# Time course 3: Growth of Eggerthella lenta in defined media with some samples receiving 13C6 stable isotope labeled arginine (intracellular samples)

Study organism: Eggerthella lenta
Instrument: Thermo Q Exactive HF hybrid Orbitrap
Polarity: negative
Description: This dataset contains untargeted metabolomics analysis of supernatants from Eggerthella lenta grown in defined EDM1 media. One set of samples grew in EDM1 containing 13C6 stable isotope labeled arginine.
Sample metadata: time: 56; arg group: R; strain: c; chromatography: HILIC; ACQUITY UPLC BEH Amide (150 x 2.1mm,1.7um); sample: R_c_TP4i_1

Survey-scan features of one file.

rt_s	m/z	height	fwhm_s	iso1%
526	119.024	9.7e3	16	-
526	310.064	9.8e4	6	8
526	320.019	9.3e4	4	9
526	233.930	8.9e4	5	-
526	212.013	8.5e4	4	-
526	449.109	8.4e4	4	-
526	116.072	8.0e4	30	-
526	272.066	6.7e4	4	-
526	257.011	6.5e4	4	-
526	314.007	5.8e4	4	-
526	202.929	5.6e4	14	-
526	390.871	5.3e4	5	-
526	294.047	4.3e4	4	-
526	388.006	4.1e4	7	-
526	186.934	4.0e4	5	-
526	439.081	3.8e4	4	-
526	451.110	2.8e4	3	-
526	568.244	2.7e4	3	-
526	517.097	2.7e4	4	-
526	147.927	2.5e4	12	-
526	157.062	2.4e4	3	-
526	203.937	2.2e4	4	-
526	362.876	2.1e4	7	-
526	352.999	1.8e4	3	-
526	142.944	1.8e4	5	-
526	494.108	1.8e4	3	-
526	234.044	1.8e4	4	-
526	507.141	1.5e4	3	-
526	158.939	1.3e4	6	-
526	136.099	1.3e4	4	-
526	342.001	1.2e4	5	-
526	132.080	1.2e4	3	-
526	319.011	1.1e4	4	-
526	186.888	1.0e4	27	-
527	113.926	1.2e5	55	-
527	362.035	1.1e4	5	-
528	300.035	1.2e4	8	-
529	130.051	1.3e5	8	-
529	146.959	1.4e4	16	-
529	185.911	1.3e4	15	-
